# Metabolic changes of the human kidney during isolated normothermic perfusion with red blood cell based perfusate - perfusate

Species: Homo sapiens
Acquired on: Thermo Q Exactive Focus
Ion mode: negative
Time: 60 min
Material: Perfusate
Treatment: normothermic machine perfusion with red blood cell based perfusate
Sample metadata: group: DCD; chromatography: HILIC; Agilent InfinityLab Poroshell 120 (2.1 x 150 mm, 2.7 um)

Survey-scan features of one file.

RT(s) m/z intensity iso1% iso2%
68 96.986 8.8e4 - -
68 206.929 8.7e4 - -
69 176.983 1.2e5 - -
69 183.005 1.2e5 - -
69 213.015 3.5e4 - -
70 279.127 5.9e4 - -
70 182.009 2.0e5 8 -
70 250.145 1.7e5 13 -
70 172.991 1.3e5 - -
71 315.136 4.8e4 - -
71 367.158 4.5e4 - -
72 155.874 2.7e5 - -
72 179.918 7.3e4 - -
72 146.908 4.8e4 - -
72 214.047 3.6e4 - -
72 181.917 3.2e4 - -
73 221.104 2.1e5 - -
73 157.872 1.5e5 - -
73 91.022 1.3e5 - -
73 178.880 6.8e4 - -
73 369.174 5.0e4 - -
73 281.143 4.0e4 - -
73 159.869 3.5e4 - -
74 695.310 2.3e5 40 7
74 215.122 3.2e4 - -
75 163.062 4.4e4 - -
75 241.145 3.4e4 - -
75 446.085 1.4e5 - -
75 371.120 7.9e4 - -
75 179.056 7.6e4 - -
75 126.905 1.2e5 - -
75 433.084 6.6e4 - -
75 820.181 4.4e4 - -
75 521.137 3.5e4 - -
75 505.105 3.2e4 - -
76 447.118 6.9e4 - -
76 105.038 5.1e4 - -
76 571.111 3.2e4 - -
76 894.198 3.1e4 - -
77 233.155 2.8e5 19 -
77 450.093 1.1e5 26 21
77 357.068 8.1e4 - -
77 433.102 8.0e4 35 -
77 127.001 6.7e4 - -
77 341.179 6.5e4 - -
77 388.155 5.7e4 - -
77 265.181 3.7e4 - -
77 526.110 3.2e4 - -
77 150.013 5.1e4 - -
77 359.083 9.0e4 - -
77 98.967 4.9e4 - -
77 223.082 3.8e4 - -
77 357.104 3.5e4 - -
77 221.154 3.5e4 - -
77 417.071 3.1e4 - -
77 423.073 3.0e4 - -
78 242.176 1.6e5 - -
78 367.212 1.4e5 24 -
78 373.099 1.1e5 28 -
78 253.075 1.0e5 - -
78 317.071 9.4e4 - -
78 433.066 8.6e4 - -
78 376.073 5.8e4 - -
78 368.081 5.3e4 - -
78 729.175 3.7e4 - -
78 349.055 3.6e4 - -
78 261.041 3.3e4 - -
78 129.019 3.2e4 - -
78 92.021 3.0e4 - -
78 327.163 1.0e5 - -
78 526.090 3.7e4 - -
78 394.333 3.5e4 - -
78 259.936 3.3e4 - -
78 327.094 3.2e4 - -
78 374.063 3.0e4 - -
79 154.947 4.1e4 - -
79 323.105 3.2e4 - -
79 171.831 6.5e4 - -
79 194.082 5.9e4 - -
79 338.999 4.5e4 - -
79 361.043 3.2e4 - -
79 522.083 3.1e4 - -
79 285.065 1.2e5 - -
79 452.072 7.6e4 - -
79 300.079 4.3e4 - -
79 275.036 3.4e4 - -
79 343.106 3.4e4 - -
80 239.160 4.8e4 - -
80 301.077 3.2e4 - -
80 285.207 1.9e5 17 -
80 255.117 1.1e5 - -
81 259.028 2.1e5 15 -
81 179.071 6.1e4 - -
81 152.986 5.0e4 - -
81 255.054 4.0e4 - -
81 141.011 3.0e5 - -
81 143.008 9.2e4 - -
81 378.053 4.9e4 - -
82 120.035 6.9e4 - -
82 313.164 3.7e4 - -
82 200.020 3.4e4 - -
82 213.124 6.3e4 - -
82 153.103 1.3e5 - -
83 225.124 5.1e4 - -
83 186.158 3.2e4 - -
83 285.028 3.4e4 - -
84 96.986 9.5e4 - -
84 169.050 6.0e4 - -
84 232.993 1.2e5 - -
84 167.057 3.1e4 - -
85 191.858 3.3e4 - -
85 213.964 3.1e4 - -
85 211.046 1.2e5 - -
85 331.263 1.0e5 - -
85 388.155 4.3e4 - -
85 153.992 3.5e4 - -
85 197.020 3.3e4 - -
86 123.056 2.9e5 - -
86 242.055 2.0e5 - -
86 226.061 2.0e5 - -
86 329.248 1.8e5 - -
86 175.124 7.5e4 - -
86 319.152 6.9e4 - -
86 146.908 3.5e4 - -
86 141.924 3.2e4 - -
86 257.096 2.0e5 - -
86 178.880 8.2e4 - -
86 92.034 5.5e4 - -
86 118.005 4.6e4 - -
86 415.091 4.5e4 - -
86 150.002 3.7e4 - -
86 156.012 3.7e4 - -
86 159.869 3.7e4 - -
86 308.267 7.3e4 - -
86 399.219 5.7e4 - -
86 121.944 4.0e4 - -
86 300.043 3.8e4 - -
86 526.090 3.3e4 - -
87 748.163 4.7e4 - -
87 207.139 7.0e4 - -
87 367.358 4.8e4 - -
87 497.092 3.7e4 - -
87 117.919 3.6e4 - -
87 507.121 1.4e5 49 -
87 417.322 1.3e5 30 -
87 310.283 1.2e5 - -
87 144.045 1.0e5 - -
87 119.947 9.6e4 - -
87 433.102 9.6e4 - -
87 365.231 7.3e4 - -
87 445.139 7.1e4 - -
87 319.231 5.1e4 - -
88 286.202 2.5e5 19 -
88 343.265 2.4e5 18 -
88 363.251 2.1e5 - -
88 581.140 1.5e5 - -
88 172.991 1.4e5 - -
88 432.087 1.2e5 - -
88 389.093 1.1e5 - -
88 316.057 1.1e5 - -
88 521.315 1.1e5 - -
88 341.073 9.5e4 - -
88 391.073 9.2e4 - -
88 390.294 8.0e4 - -
88 747.165 6.9e4 - -
88 600.128 6.8e4 - -
88 128.950 5.8e4 - -
88 197.030 5.8e4 - -
88 417.071 3.8e4 - -
88 246.075 2.2e5 - -
88 150.009 1.6e5 - -
88 226.024 8.0e4 - -
88 167.836 1.3e5 - -
88 181.036 1.0e5 - -
88 206.163 6.6e4 - -
88 232.059 6.1e4 - -
89 307.264 2.8e5 - -
89 295.264 1.9e5 - -
89 565.520 1.9e5 - -
89 226.181 1.8e5 - -
89 169.834 1.5e5 - -
89 449.043 1.4e5 - -
89 145.077 1.4e5 - -
89 337.311 1.3e5 - -
89 381.173 1.3e5 - -
89 411.384 1.1e5 - -
89 146.025 1.1e5 - -
89 397.368 1.0e5 - -
89 305.175 1.0e5 - -
89 343.052 9.8e4 - -
89 325.238 9.1e4 - -
89 282.994 8.5e4 - -
89 357.937 8.0e4 - -
89 341.249 7.7e4 - -
89 303.144 7.6e4 - -
89 383.189 7.2e4 - -
89 180.078 7.0e4 - -
89 434.991 7.0e4 - -
89 415.146 6.6e4 - -
89 345.031 5.2e4 - -
89 372.065 3.0e5 - -
89 311.295 2.8e5 - -
89 357.013 2.6e5 23 -
89 359.047 2.5e5 - -
89 539.504 2.4e5 - -
89 316.074 2.3e5 - -
89 535.473 2.0e5 45 -
89 598.130 2.0e5 - -
89 279.614 1.9e5 - -
89 447.296 1.9e5 - -
89 329.269 1.7e5 - -
89 431.032 1.7e5 - -
89 267.054 1.5e5 - -
89 746.164 1.5e5 - -
89 454.051 1.5e5 - -
89 672.147 1.5e5 - -
89 524.111 1.4e5 - -
89 349.204 1.4e5 - -
89 507.030 1.3e5 - -
89 561.489 1.3e5 53 -
89 355.158 1.3e5 - -
89 495.300 1.2e5 - -
89 521.082 1.2e5 - -
89 339.253 1.1e5 - -
89 361.287 1.1e5 - -
89 257.939 9.5e4 - -
89 568.334 9.5e4 - -
89 582.140 8.8e4 - -
89 463.095 8.3e4 - -
89 317.036 8.2e4 - -
89 218.876 8.1e4 - -
89 439.999 7.2e4 - -
89 206.929 7.2e4 - -
89 188.010 7.0e4 - -
89 185.996 7.0e4 - -
89 165.097 5.8e4 - -
89 131.061 5.8e4 - -
89 125.061 5.3e4 - -
89 245.894 2.7e5 - -
89 317.054 2.7e5 - -
89 380.032 2.5e5 24 -
89 421.281 2.5e5 - -
89 536.626 2.1e5 - -
89 301.060 1.7e5 - -
89 433.012 1.7e5 - -
89 377.003 1.7e5 - -
89 358.992 1.6e5 - -
89 216.880 1.5e5 - -
89 349.352 1.4e5 - -
89 188.986 1.3e5 - -
89 242.038 1.2e5 - -
89 509.457 1.2e5 - -
89 673.148 1.2e5 62 -
89 211.134 1.2e5 - -
89 655.157 1.2e5 - -
89 151.006 1.2e5 - -
89 317.000 1.1e5 - -
89 365.267 1.0e5 - -
89 433.066 9.6e4 - -
89 160.914 8.3e4 - -
89 302.005 8.1e4 - -
89 669.173 7.8e4 54 -
89 505.051 7.3e4 - -
89 155.071 7.0e4 - -
89 164.091 6.9e4 - -
89 441.394 6.6e4 - -
89 272.883 6.1e4 - -
89 240.132 5.6e4 - -
89 270.088 4.9e4 - -
90 213.186 3.0e5 - -
90 337.236 2.9e5 - -
90 313.238 2.0e5 - -
90 420.418 1.6e5 - -
90 138.019 1.4e5 - -
90 182.046 1.3e5 - -
90 251.202 1.1e5 - -
90 509.605 9.8e4 - -
90 243.036 9.4e4 - -
90 336.374 2.8e5 - -
90 226.007 2.3e5 - -
90 508.743 1.5e5 - -
90 222.315 1.4e5 - -
90 249.186 1.4e5 - -
90 169.087 1.3e5 - -
90 312.379 1.1e5 - -
90 287.222 1.0e5 - -
90 195.139 7.9e4 - -
90 226.987 6.9e4 - -
90 243.160 6.7e4 - -
90 285.028 6.6e4 - -
90 209.118 6.4e4 - -
90 237.149 5.3e4 - -
90 237.336 5.3e4 - -
90 397.332 5.0e4 - -
90 539.431 2.5e5 35 -
90 356.171 2.3e5 - -
90 248.080 2.0e5 - -
90 445.332 2.0e5 34 -
90 238.343 2.0e5 - -
90 295.227 1.7e5 - -
90 302.984 1.6e5 - -
90 221.154 1.6e5 - -
90 183.139 1.6e5 - -
90 145.050 1.4e5 - -
90 197.154 1.4e5 - -
90 309.171 1.4e5 - -
90 236.105 1.4e5 - -
90 249.113 1.4e5 - -
90 449.364 1.3e5 - -
90 244.137 1.2e5 - -
90 425.363 1.1e5 - -
90 517.389 1.0e5 - -
90 254.622 1.0e5 - -
90 573.452 9.7e4 - -
90 493.389 9.1e4 - -
90 250.342 8.8e4 - -
90 343.212 7.8e4 - -
90 211.097 6.6e4 - -
90 577.483 6.6e4 - -
90 221.131 6.5e4 - -
90 167.057 6.1e4 - -
90 237.871 6.0e4 - -
90 303.039 5.8e4 - -
90 249.151 5.7e4 - -
90 473.364 5.6e4 - -
90 169.123 3.0e5 - -
90 467.374 3.0e5 26 -
90 213.149 2.4e5 - -
90 233.039 2.4e5 - -
90 243.196 2.1e5 - -
90 330.091 2.0e5 - -
90 537.416 2.0e5 - -
90 311.223 1.9e5 - -
90 447.348 1.6e5 - -
90 465.359 1.5e5 - -
90 370.169 1.3e5 - -
90 299.370 1.3e5 - -
90 215.165 1.2e5 - -
90 519.406 1.1e5 - -
90 511.400 1.1e5 - -
90 463.342 1.1e5 - -
90 575.468 1.0e5 - -
90 183.102 9.8e4 - -
90 143.071 9.7e4 - -
90 591.462 9.6e4 - -
90 439.343 9.5e4 - -
90 229.144 9.4e4 - -
90 229.181 8.9e4 - -
90 167.107 8.9e4 - -
90 371.243 8.4e4 - -
90 155.108 8.1e4 - -
90 186.077 8.0e4 - -
90 491.374 7.7e4 - -
90 246.117 7.4e4 - -
90 306.013 7.1e4 - -
90 325.201 7.1e4 - -
90 521.421 6.4e4 - -
90 234.872 6.2e4 - -
90 391.285 5.8e4 - -
90 204.981 5.4e4 - -
91 183.015 1.8e5 - -
91 75.009 9.9e4 - -
91 308.060 8.2e4 - -
91 185.082 7.3e4 - -
91 117.056 5.8e4 - -
91 118.005 5.3e4 - -
91 96.976 9.1e4 - -
91 490.177 5.5e4 - -
92 238.870 5.8e4 - -
92 117.019 4.6e4 - -
92 204.078 3.3e4 - -
92 234.976 2.9e5 - -
92 370.060 8.2e4 - -
92 555.154 5.9e4 - -
92 145.112 3.6e4 - -
92 108.996 2.8e5 - -
93 123.989 7.4e4 - -
93 125.900 7.2e4 - -
93 179.918 7.1e4 - -
93 153.992 3.8e4 - -
93 183.004 5.9e4 - -
93 168.050 5.0e4 - -
93 127.897 3.8e4 - -
93 146.908 8.9e4 - -
93 159.869 7.1e4 - -
93 147.004 3.5e4 - -
94 157.872 2.9e5 - -
94 156.991 2.3e5 - -
94 176.983 8.7e4 - -
94 83.025 4.6e4 - -
94 98.972 4.1e4 - -
94 192.911 4.0e4 - -
94 214.047 3.9e4 - -
94 156.944 3.8e4 - -
94 111.000 3.2e4 - -
94 123.902 2.2e5 - -
94 99.006 1.3e5 - -
94 183.934 1.2e5 - -
94 125.900 8.5e4 - -
94 173.009 5.8e4 - -
